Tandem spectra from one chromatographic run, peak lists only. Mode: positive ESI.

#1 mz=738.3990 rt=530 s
168.1075[2]|211.1190[1]|234.1978[2]|244.1454[2]|290.1898[2]|302.0926[2]|316.1235[4]|360.0855[2]|417.2335[2]|428.1589[3]|438.2139[2]|459.2388[1]|484.2773[3]|504.2124[2]|513.9452[4]|547.3436[2]|635.4743[2]|651.3618[2]|654.7355[3]|730.9210[2]|735.3278[2]|738.4048[100]

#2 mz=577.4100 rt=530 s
86.0675[25]|86.0947[29]|86.1019[65]|100.1072[43]|111.0782[37]|196.1356[56]|210.1826[33]|227.1770[38]|238.1836[100]|239.1860[35]|295.1660[30]|339.1624[37]|361.8420[31]|403.4884[47]|441.1861[26]|449.1488[25]|455.7964[28]|464.3462[92]|465.3545[61]|511.2491[32]|560.2960[30]|560.3708[38]

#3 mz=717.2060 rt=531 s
134.0930[1]|139.1143[1]|141.1318[1]|149.0270[1]|155.1033[1]|189.0532[1]|207.0736[1]|265.1057[10]|266.1147[1]|327.1740[1]|379.4017[1]|392.1833[1]|419.3180[1]|419.3406[1]|471.1493[1]|577.3016[1]|599.2018[1]|657.3364[1]|678.7203[2]|679.6725[1]|689.3043[1]|717.2139[100]

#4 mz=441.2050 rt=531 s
107.0878[86]|119.0825[100]|137.0966[47]|152.1109[67]|187.0787[75]|200.1258[82]|210.1913[68]|249.1189[70]|255.2077[58]|258.2336[72]|261.1519[79]|267.1866[88]|269.1589[63]|300.1703[77]|343.1377[51]|344.2561[49]|358.0689[51]|369.2352[49]|388.2805[72]|389.2814[60]|395.3321[49]|424.2742[60]

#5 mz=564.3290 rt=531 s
169.0975[32]|219.1128[31]|226.1437[43]|227.1503[34]|307.2284[46]|311.1972[33]|360.1146[43]|360.1567[34]|362.1946[93]|365.1595[60]|372.1277[100]|391.1254[38]|425.1418[53]|436.2307[53]|437.3002[84]|452.3313[40]|483.3406[33]|499.1819[53]|516.3161[33]|528.2982[86]|546.4591[69]|547.3152[36]

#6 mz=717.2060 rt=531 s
229.0541[1]|265.1138[3]|266.1108[2]|281.1971[1]|369.1534[1]|385.1905[1]|404.3091[1]|413.1323[1]|413.1517[1]|415.1623[1]|452.3133[1]|471.1687[1]|472.1666[1]|497.3033[1]|515.2661[1]|552.7413[1]|580.5089[1]|594.1092[1]|700.3944[1]|708.8790[1]|711.8785[2]|717.2141[100]

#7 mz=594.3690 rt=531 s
82.0741[41]|105.0753[22]|133.0936[95]|190.1288[22]|211.1221[58]|280.2117[24]|286.2461[27]|363.1608[30]|365.1425[38]|403.2281[28]|423.7126[22]|447.1956[24]|456.2938[21]|463.2714[26]|495.2765[25]|524.2629[31]|529.3109[28]|533.3433[28]|555.2320[37]|562.3019[49]|572.3298[100]|577.2641[22]

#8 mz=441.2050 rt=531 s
107.0904[36]|121.1145[38]|136.0332[31]|137.0332[42]|173.1337[74]|174.0743[42]|175.0803[48]|192.0674[33]|245.0813[33]|269.0964[30]|270.1226[34]|307.1070[30]|311.2447[35]|321.0337[41]|335.1774[65]|341.2527[41]|353.1447[34]|355.1800[40]|359.1516[31]|359.1777[46]|385.3253[31]|424.2661[100]

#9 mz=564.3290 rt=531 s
105.0758[45]|147.0932[69]|212.1128[36]|235.0518[42]|236.1574[43]|274.9539[100]|285.1999[39]|343.9561[33]|348.2639[30]|354.4341[48]|388.2494[35]|407.3455[30]|438.2460[34]|441.8053[38]|442.8112[36]|452.2171[47]|463.1657[31]|477.2639[37]|521.2994[30]|523.0958[37]|534.9421[30]|547.3425[41]

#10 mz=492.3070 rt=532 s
232.0993[26]|233.1040[4]|258.1137[74]|259.1123[3]|276.1229[54]|277.1199[5]|277.1351[4]|288.1645[4]|294.1361[14]|294.1525[4]|298.1462[3]|326.1775[4]|344.1852[4]|438.2963[12]|438.3125[7]|456.3107[100]|457.3140[27]|474.3235[30]|475.3248[8]|475.3479[4]|492.3113[7]

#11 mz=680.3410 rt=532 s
91.0596[11]|106.0708[9]|121.0731[12]|133.0823[14]|219.1282[18]|225.0697[10]|281.1855[14]|307.9485[13]|403.0567[19]|494.5429[13]|522.2606[12]|532.3399[10]|534.6290[11]|650.3488[16]|650.3703[17]|650.8419[14]|650.8727[11]|658.3325[100]|658.8399[47]|659.3576[13]|663.4169[15]|668.3592[12]

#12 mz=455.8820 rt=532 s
119.0868[34]|135.1274[33]|151.1482[30]|163.1232[45]|189.1712[26]|213.1288[30]|232.0985[66]|256.2804[32]|259.1408[50]|263.1324[26]|263.1632[50]|291.1624[51]|291.1825[31]|305.1632[38]|327.1843[30]|331.1609[49]|331.6864[34]|349.1497[31]|356.2626[27]|416.2355[48]|438.3027[100]|439.3199[58]

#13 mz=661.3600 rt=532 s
89.0623[16]|105.0714[21]|106.0733[7]|121.0695[9]|133.0836[10]|166.0874[7]|177.1078[9]|177.1171[10]|188.1000[19]|211.1160[9]|226.1233[9]|236.1343[10]|269.1467[14]|296.1791[7]|317.1928[7]|350.1974[8]|401.2220[7]|425.2257[7]|564.4534[7]|576.3563[7]|651.7773[8]|661.3674[100]

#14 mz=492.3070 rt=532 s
232.0985[32]|246.0859[3]|250.1046[5]|258.1127[66]|259.1165[10]|259.1259[4]|276.1248[51]|277.1251[5]|294.1342[29]|300.1590[6]|300.1696[4]|318.1686[3]|326.1665[3]|438.2982[19]|439.3087[8]|456.3129[100]|457.3206[23]|474.3255[39]|475.3216[11]|492.3108[7]

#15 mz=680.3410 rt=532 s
89.0652[26]|133.0871[80]|147.0852[36]|177.1148[27]|231.1724[31]|335.1088[41]|367.1585[25]|501.8574[26]|511.2522[31]|512.2540[24]|541.0535[66]|548.2090[55]|608.8293[27]|614.3342[26]|623.2671[48]|628.3814[25]|639.3237[33]|645.4272[48]|658.3345[73]|658.8383[100]|659.3347[31]|663.4299[77]

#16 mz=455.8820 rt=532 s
133.0991[33]|214.0916[37]|214.1692[29]|232.0955[38]|232.1037[48]|259.1408[31]|269.1521[31]|291.1620[62]|295.2064[31]|298.1565[46]|300.1602[33]|312.1765[51]|315.1337[29]|321.2390[72]|324.2944[29]|327.2251[37]|369.1245[28]|369.1446[33]|416.2237[27]|420.2809[41]|438.2854[39]|438.3111[100]

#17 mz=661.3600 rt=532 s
89.0591[35]|105.0707[39]|105.0757[14]|106.0740[14]|121.0603[15]|133.0849[33]|144.0753[24]|166.0863[19]|173.0963[23]|177.1089[14]|188.1015[20]|212.1140[15]|234.1213[33]|269.1584[18]|479.2423[19]|500.0002[14]|565.4201[14]|571.1927[17]|633.7386[21]|638.3586[19]|639.3583[15]|661.3696[100]

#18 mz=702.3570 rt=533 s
117.0978[17]|211.1061[23]|215.1326[24]|302.1403[20]|399.1770[19]|428.1989[28]|457.2097[23]|499.2102[17]|514.2687[25]|520.9871[100]|530.2934[20]|609.7957[21]|672.3503[18]|672.3737[35]|673.3604[21]|680.3282[41]|680.3597[43]|680.8372[35]|684.8196[22]|685.3726[20]|689.8983[20]|692.4066[19]

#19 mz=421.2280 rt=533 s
70.0641[36]|121.1040[100]|149.0314[36]|153.0957[36]|177.1154[47]|211.1522[46]|218.0843[42]|222.1424[52]|259.1193[40]|271.0761[49]|275.2204[42]|280.1627[35]|359.2970[49]|361.0384[46]|375.2960[46]|376.2006[35]|377.1627[35]|379.3129[47]|381.1752[80]|403.2691[45]|403.2850[56]|404.2249[47]

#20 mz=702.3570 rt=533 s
117.0899[73]|133.0921[45]|177.1145[66]|233.1245[35]|294.1888[46]|387.2147[57]|399.1540[36]|401.1791[41]|442.9521[40]|445.3470[33]|518.1215[31]|533.1174[35]|613.3275[31]|644.4407[34]|654.4579[47]|657.3372[31]|673.3600[36]|673.3800[79]|679.3547[38]|680.3661[99]|680.8517[83]|680.8869[100]

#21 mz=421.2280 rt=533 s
141.0790[43]|170.0810[31]|173.0820[48]|215.0920[94]|221.1348[38]|259.1183[75]|260.1971[48]|280.1548[49]|286.1275[88]|293.1898[35]|301.2203[32]|304.2016[42]|305.1353[61]|310.2483[34]|321.0437[32]|339.2022[41]|340.0483[60]|347.1619[55]|348.1742[32]|380.1967[59]|381.1671[100]|389.2416[58]

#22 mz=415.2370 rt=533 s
91.0532[40]|100.9622[37]|121.0669[38]|123.1192[51]|133.0854[51]|149.0938[37]|219.0731[57]|229.1638[40]|231.1495[84]|234.1550[38]|253.2061[41]|284.1622[41]|291.1505[47]|291.1608[100]|292.8263[67]|315.1251[71]|330.7410[41]|333.2776[47]|334.8487[55]|374.1481[38]|375.1329[52]|415.2364[78]

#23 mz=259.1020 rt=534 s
129.0715[21]|141.0678[4]|142.0740[5]|143.0837[17]|143.0930[10]|153.0743[5]|154.0774[4]|155.0855[100]|156.0906[8]|156.1013[4]|157.0651[15]|157.0970[12]|157.1042[14]|166.0790[21]|169.1060[5]|171.0798[8]|171.1178[34]|181.1003[49]|181.1113[11]|182.1098[4]|199.1128[87]|200.1147[7]

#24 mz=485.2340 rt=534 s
157.0935[20]|227.0984[15]|255.0806[14]|277.1682[13]|294.1638[10]|319.1759[11]|320.1805[12]|361.1368[77]|362.1460[100]|363.1304[23]|363.1466[16]|365.2930[11]|385.8338[37]|398.2081[13]|401.1578[31]|411.2990[11]|416.3036[11]|419.4015[15]|444.2351[21]|458.3140[19]|462.2601[14]|468.3766[17]

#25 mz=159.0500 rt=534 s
91.0548[12]|91.0605[16]|103.0555[4]|105.0753[5]|115.0555[100]|116.0553[7]|116.0647[15]|129.0703[5]|131.0830[8]|141.0674[10]|141.0726[21]|144.0539[31]|144.0616[24]

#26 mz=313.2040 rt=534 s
81.0769[21]|109.1053[25]|110.0755[15]|117.0705[16]|123.1198[19]|147.0837[25]|147.0912[22]|149.0397[21]|187.1226[19]|197.0927[28]|211.1110[45]|219.1256[33]|225.1338[23]|243.0609[81]|245.0816[18]|265.1563[24]|268.2770[18]|284.2557[19]|285.1754[30]|285.1991[100]|295.1723[25]|301.0883[18]

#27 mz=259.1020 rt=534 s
117.0707[6]|128.0602[8]|129.0705[17]|129.0776[12]|130.0753[6]|141.0798[7]|143.0535[5]|143.0841[27]|153.0689[6]|155.0857[100]|155.0964[14]|156.0894[12]|157.0623[13]|157.0713[10]|157.1019[43]|166.0830[7]|171.1192[21]|172.1166[6]|172.1264[5]|181.1039[65]|199.1136[99]|200.1193[8]

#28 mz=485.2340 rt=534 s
89.0595[8]|158.0529[8]|183.1174[7]|191.1095[16]|219.0527[8]|251.1162[23]|255.0993[8]|263.1366[10]|327.2872[18]|347.1771[13]|361.1373[56]|361.1568[26]|362.1388[100]|363.1038[7]|363.1340[59]|371.1390[9]|385.1667[8]|445.2431[7]|445.2675[8]|454.0724[7]|467.2700[12]|467.3236[12]

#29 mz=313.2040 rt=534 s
67.0516[34]|105.0703[67]|109.1023[41]|117.0791[44]|159.0845[44]|175.0749[27]|185.1327[38]|189.0920[39]|206.1174[25]|209.0929[35]|211.1111[81]|211.1203[28]|225.1213[34]|241.1351[58]|243.0626[100]|243.0799[39]|244.1202[28]|249.1278[31]|267.1819[43]|272.2070[39]|285.1794[49]|285.1918[63]

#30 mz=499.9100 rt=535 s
97.1060[34]|112.1129[34]|135.0988[26]|191.1092[48]|202.0960[40]|244.1429[33]|248.0669[25]|277.2278[29]|317.2234[38]|321.2049[33]|329.1690[29]|331.1959[33]|342.2614[48]|342.6852[29]|343.6969[25]|372.1865[82]|377.1072[100]|387.2914[40]|391.1817[31]|415.2849[51]|423.2947[30]|438.2568[27]

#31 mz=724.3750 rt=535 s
105.0737[4]|133.0867[5]|199.1221[6]|221.1540[6]|223.1759[6]|225.2364[4]|361.1303[6]|402.1277[7]|434.2449[6]|445.1102[5]|445.3685[5]|475.1721[6]|476.7374[7]|503.2262[4]|560.3729[5]|585.7505[8]|591.9974[10]|684.0364[6]|704.2070[6]|713.0337[6]|713.3769[13]|724.3818[100]

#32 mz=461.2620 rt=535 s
87.0468[15]|135.0815[25]|201.0350[16]|217.1539[11]|227.1083[21]|232.1471[14]|239.0610[14]|291.1698[11]|305.1369[16]|318.1877[13]|379.1160[16]|379.1285[11]|380.1817[16]|399.3037[33]|401.2693[12]|403.2666[12]|421.2203[15]|421.2717[17]|426.2399[12]|426.3030[14]|445.3013[13]|461.2643[100]

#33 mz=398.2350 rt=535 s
222.1863[3]|230.1187[3]|281.1531[5]|293.1897[4]|295.1918[3]|298.1801[27]|298.1981[9]|299.1834[4]|306.1911[5]|357.1356[4]|357.1551[6]|380.2595[100]|381.2494[4]|381.2656[12]|381.2799[5]

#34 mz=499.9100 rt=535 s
121.0636[34]|165.0935[99]|249.1170[52]|283.2626[34]|332.1436[56]|337.1237[97]|352.2186[43]|367.3021[35]|378.1566[35]|384.7648[38]|387.1353[33]|391.1906[33]|391.3133[38]|400.9297[46]|437.2553[48]|444.2248[42]|457.2306[33]|457.2456[54]|462.3889[33]|482.2373[100]|482.3284[33]|483.3114[94]

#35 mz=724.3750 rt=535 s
133.0962[10]|174.0663[15]|220.1916[12]|243.1749[10]|338.2241[13]|361.1292[17]|361.1429[11]|366.2137[9]|381.2634[11]|399.1372[12]|523.1339[13]|545.7780[13]|547.3411[10]|548.1394[9]|593.2454[11]|605.4054[12]|660.3709[14]|667.3208[13]|667.3981[13]|684.1730[13]|684.3422[14]|724.3683[100]

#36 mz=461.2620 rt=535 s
89.0593[25]|97.1091[24]|114.1042[31]|197.0068[23]|223.7499[30]|235.1609[26]|260.1307[22]|261.1191[23]|275.0897[29]|280.1807[26]|291.1799[23]|305.1303[37]|313.1257[32]|313.1563[83]|334.2484[29]|379.1085[46]|380.1143[43]|397.7069[38]|408.2278[32]|420.2409[32]|433.1713[25]|444.3080[100]

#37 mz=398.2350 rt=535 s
178.1605[3]|197.0963[6]|221.1338[4]|239.1401[4]|254.1635[4]|271.1802[3]|292.1738[6]|295.1890[4]|295.2005[6]|298.1738[22]|298.1870[14]|299.1814[4]|316.1879[7]|355.3272[4]|357.1440[8]|357.1618[5]|380.2597[100]|381.2530[4]|381.2628[11]

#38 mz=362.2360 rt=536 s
189.1653[20]|207.0011[31]|220.1033[56]|234.1509[30]|250.1208[26]|261.0933[67]|263.1337[25]|264.1940[38]|281.0554[19]|290.6855[29]|292.1058[22]|298.2032[29]|305.2082[24]|305.2458[39]|321.1788[100]|321.2068[84]|321.2211[49]|322.2111[24]|323.1914[25]|336.0761[30]|338.3035[23]|345.2375[27]

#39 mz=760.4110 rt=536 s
198.1156[1]|203.2562[1]|243.1898[1]|293.2393[2]|329.1694[1]|377.2079[1]|522.7206[1]|564.2820[1]|578.4064[1]|586.7539[1]|629.9695[1]|644.0250[1]|666.3298[1]|676.2610[1]|676.9790[1]|719.3087[1]|730.3905[1]|739.7608[3]|741.6285[1]|747.5413[1]|758.5127[1]|760.4197[100]

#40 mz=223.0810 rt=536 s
97.9660[31]|97.9743[28]|113.9448[32]|121.0303[21]|130.0859[43]|137.1083[22]|155.0546[32]|165.0669[84]|165.0789[24]|166.0743[29]|167.0832[33]|178.0808[19]|179.0817[27]|180.0935[90]|181.0928[30]|190.0780[24]|195.0780[20]|195.0895[22]|207.0792[30]|208.0823[95]|208.0943[100]|209.0928[30]

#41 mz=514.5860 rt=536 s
89.0672[27]|101.1233[30]|138.9903[15]|165.1325[17]|227.0980[17]|256.9279[20]|283.1266[20]|288.1747[12]|351.1345[100]|359.1825[21]|364.6847[13]|369.1325[15]|392.1583[32]|409.1076[14]|471.3167[28]|473.3127[14]|474.1368[13]|477.2501[22]|479.2497[16]|484.3337[19]|493.0784[19]|497.3492[18]

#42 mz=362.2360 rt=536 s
162.1119[13]|168.0983[8]|176.9754[10]|199.1534[7]|205.1997[8]|207.0652[12]|213.7910[6]|222.1120[6]|231.1573[7]|234.0848[14]|260.0901[6]|262.1354[8]|263.1294[14]|306.1735[7]|317.2599[7]|321.1484[10]|321.1721[14]|321.2027[100]|321.2446[7]|322.2078[25]|323.1701[10]|362.2395[6]

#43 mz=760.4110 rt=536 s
347.1707[3]|357.1512[1]|402.2701[2]|447.2924[4]|518.1629[2]|531.4902[2]|546.2515[2]|580.4026[1]|613.9728[4]|614.9549[1]|678.2048[1]|692.8596[1]|694.1047[2]|703.8627[1]|704.7446[1]|716.4095[1]|723.3335[1]|738.9071[1]|742.4094[1]|746.7356[1]|751.9030[1]|760.4205[100]

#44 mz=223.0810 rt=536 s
97.9698[72]|141.9309[10]|141.9678[16]|153.0694[17]|165.0591[15]|165.0728[66]|165.0855[12]|166.0817[13]|167.0841[37]|179.0849[15]|180.0959[51]|181.0622[12]|181.0953[22]|189.0717[29]|193.0926[19]|195.1123[11]|207.0815[20]|208.0690[10]|208.0848[56]|208.0997[100]|209.0828[21]|209.1026[26]

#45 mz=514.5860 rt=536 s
89.0621[51]|101.0650[23]|133.0966[44]|163.1210[29]|216.1427[25]|219.1201[35]|281.2056[27]|296.2299[22]|297.1851[22]|297.1965[32]|305.1631[25]|351.1293[100]|351.1465[58]|371.2699[24]|392.1520[34]|392.1653[29]|397.1819[29]|411.2207[31]|441.2903[30]|454.3887[23]|496.2743[27]|497.1996[26]

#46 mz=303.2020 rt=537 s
81.0713[39]|91.0586[32]|95.0876[41]|105.0703[24]|107.0891[23]|109.1064[100]|119.0889[29]|129.0703[24]|147.1180[38]|159.1165[27]|161.1458[31]|163.1474[27]|171.1189[37]|175.1186[24]|187.1478[54]|197.1378[22]|216.1494[61]|220.9905[27]|276.2325[30]|276.2408[88]|285.2137[23]|285.2281[24]

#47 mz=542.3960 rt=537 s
154.0883[16]|235.1518[16]|235.1612[14]|236.1643[100]|236.1784[27]|274.2190[20]|306.2299[10]|308.9801[16]|327.1674[14]|329.1445[13]|333.1364[33]|345.2032[17]|387.1803[16]|387.1931[17]|393.2971[12]|402.2178[28]|456.2616[12]|457.3049[14]|481.2272[11]|498.2470[11]|512.3540[11]|524.4203[34]

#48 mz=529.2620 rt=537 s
157.0931[26]|211.1078[25]|212.1209[34]|221.1416[22]|232.2121[24]|268.1743[22]|271.1785[20]|272.2330[22]|295.2657[21]|315.7235[28]|373.2007[52]|402.2977[25]|411.6970[28]|417.2096[100]|418.1949[21]|442.7109[30]|458.0487[28]|462.3062[23]|483.3235[22]|485.7711[21]|487.3068[37]|493.2952[27]

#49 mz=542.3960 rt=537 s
114.0952[8]|149.1311[6]|154.0804[13]|235.1513[8]|235.1627[14]|236.1674[100]|309.1671[6]|326.2572[6]|360.1792[10]|387.1980[13]|391.2190[11]|399.1484[7]|399.2512[7]|413.9980[10]|426.1685[6]|451.2948[6]|454.2478[6]|458.2488[6]|479.4041[8]|483.2568[7]|524.3905[11]|525.4257[10]

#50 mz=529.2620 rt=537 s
120.9739[34]|147.0880[20]|149.0292[48]|195.0370[12]|207.0718[12]|235.1219[24]|279.1091[18]|302.2062[19]|355.2080[15]|368.1744[12]|382.1260[15]|399.1771[18]|399.1993[58]|413.2962[15]|417.2023[100]|466.3143[12]|469.2527[13]|470.3267[22]|488.3125[15]|506.2991[13]|512.3315[18]|529.2656[68]

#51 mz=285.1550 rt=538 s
128.0626[4]|129.0700[4]|131.0861[3]|142.0779[10]|143.0849[10]|156.0938[6]|157.1012[19]|170.1091[4]|171.0804[24]|171.1159[9]|175.0756[43]|185.0969[5]|185.1328[20]|189.0912[100]|190.0951[8]|197.0960[6]|203.1076[15]|211.1118[11]|217.1223[12]|229.1222[46]|230.1268[5]|267.1742[17]

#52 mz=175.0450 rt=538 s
79.0544[17]|91.0551[100]|103.0495[9]|105.0702[18]|115.0530[81]|115.0594[43]|116.0550[19]|116.0624[67]|116.0710[20]|117.0668[10]|117.0732[32]|117.0811[9]|119.0827[19]|119.0912[12]|127.0510[21]|128.0607[68]|128.0688[33]|129.0672[32]|129.0770[34]|131.0858[12]|132.0578[13]|173.0675[10]

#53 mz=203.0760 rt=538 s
115.0529[14]|115.0620[24]|119.0854[12]|127.0518[11]|128.0627[24]|129.0663[16]|129.0729[58]|129.0790[16]|141.0632[11]|141.0741[33]|142.0780[100]|143.0837[12]|148.0916[12]|155.0526[15]|157.0775[16]|157.0990[27]|157.1074[22]|170.0723[52]|175.0731[36]|185.0911[23]|185.0999[46]|186.1079[22]

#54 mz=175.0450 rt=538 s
78.0510[10]|91.0508[51]|91.0568[100]|92.9087[9]|105.0701[42]|105.0768[20]|115.0527[94]|115.0608[32]|116.0623[56]|117.0686[66]|117.0766[15]|119.0828[16]|127.0559[25]|128.0628[71]|129.0625[16]|129.0717[44]|131.0845[8]|133.0621[8]|134.0706[13]|145.0645[10]|150.0482[19]|157.0671[10]

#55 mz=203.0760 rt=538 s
91.0561[14]|105.0783[8]|115.0551[16]|119.0857[11]|128.0619[40]|129.0694[52]|131.0878[7]|141.0705[56]|142.0777[100]|143.0842[38]|147.0812[13]|155.0531[11]|155.0922[7]|157.1032[29]|163.0551[14]|169.0722[10]|170.0789[36]|175.0751[22]|176.0843[11]|185.0955[29]|188.1076[13]|189.1405[6]

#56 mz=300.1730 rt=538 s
146.0649[3]|171.1177[4]|182.1125[4]|183.1239[4]|186.0996[6]|191.1063[4]|211.1167[7]|212.1146[15]|213.1272[7]|214.1322[12]|218.9952[21]|225.1296[5]|226.1202[5]|226.1324[30]|227.1323[4]|240.1455[3]|282.1946[100]

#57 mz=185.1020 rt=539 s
69.0346[4]|115.0512[19]|116.0609[4]|117.0741[6]|127.0566[11]|128.0641[55]|129.0636[4]|129.0724[22]|141.0732[100]|142.0762[56]|152.0574[6]|154.0775[6]|155.0860[42]|156.0866[7]|156.0957[4]|157.0960[6]|170.0679[5]|170.0787[10]|170.1068[13]|170.1168[3]|171.0824[5]|171.1031[4]

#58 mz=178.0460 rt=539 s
77.0387[56]|79.0495[9]|79.0567[44]|92.9699[7]|96.9628[16]|103.0542[17]|105.0699[31]|105.0781[14]|107.0858[6]|115.0506[19]|115.0632[11]|118.0422[13]|128.0669[6]|138.0520[9]|151.0578[15]|152.0617[90]|152.0724[25]|153.0734[11]|160.1281[6]|161.0623[100]|164.0726[8]|176.0663[45]

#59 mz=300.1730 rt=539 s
109.1067[7]|171.0866[4]|184.1183[4]|196.1233[4]|198.1334[4]|202.1301[5]|208.1207[7]|211.1110[8]|212.1169[25]|213.1193[5]|213.1305[5]|214.1231[4]|214.1386[6]|218.9914[11]|219.0014[11]|225.1286[8]|226.1300[24]|226.1466[7]|238.1516[4]|282.1929[100]|283.1925[4]|283.2042[4]

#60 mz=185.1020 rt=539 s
105.0714[9]|115.0526[23]|117.0693[10]|128.0596[78]|128.0693[31]|129.0667[18]|129.0752[23]|141.0650[28]|141.0724[66]|142.0730[30]|142.0812[100]|143.0737[9]|143.0837[22]|155.0819[35]|155.0907[55]|156.0899[9]|156.0986[16]|170.0708[8]|170.0869[13]|170.1105[19]|171.0999[11]|171.1203[13]

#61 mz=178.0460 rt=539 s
77.0405[38]|79.0528[18]|79.0595[21]|80.0589[9]|89.0383[17]|91.0533[10]|96.9423[11]|96.9608[16]|103.0533[50]|105.0679[23]|115.0566[10]|118.0295[10]|118.0406[41]|118.0493[11]|133.0694[12]|135.0149[11]|151.0639[10]|152.0697[100]|161.0591[74]|163.0496[14]|176.0587[17]|176.0666[22]

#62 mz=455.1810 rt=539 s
109.0995[23]|121.1085[100]|126.0903[31]|145.1049[30]|149.1388[31]|180.1894[22]|191.1784[25]|207.1819[27]|271.1664[31]|285.1816[22]|299.1824[29]|299.1984[26]|302.1985[23]|304.0038[24]|329.1614[27]|349.1669[24]|357.1358[29]|357.1538[29]|358.1161[24]|373.1792[22]|415.0381[39]|415.2026[25]

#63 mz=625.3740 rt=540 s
150.0931[51]|166.0753[62]|193.0961[96]|198.1331[53]|239.1655[70]|248.9643[64]|311.1792[89]|313.1699[81]|328.1151[53]|340.2078[53]|348.2450[62]|364.9235[55]|390.3071[66]|455.4113[55]|455.7358[100]|469.8658[77]|506.2007[74]|545.3241[60]|551.0731[55]|564.6424[70]|576.3423[68]|603.3131[74]

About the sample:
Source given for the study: cover crops
Study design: Root exudates of about 19 cover crop species were profiled by untapped LC-MS/MS in data-dependent acquisition mode. Each species has about three replicates, alongside pooled QC and blank samples. The design supports comparing exudate profiles between species.
Preparation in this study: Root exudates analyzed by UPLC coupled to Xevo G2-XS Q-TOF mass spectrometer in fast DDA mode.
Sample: material: root exudate
Dataset: CoverCrop RootExudates LCMS/MS DDA
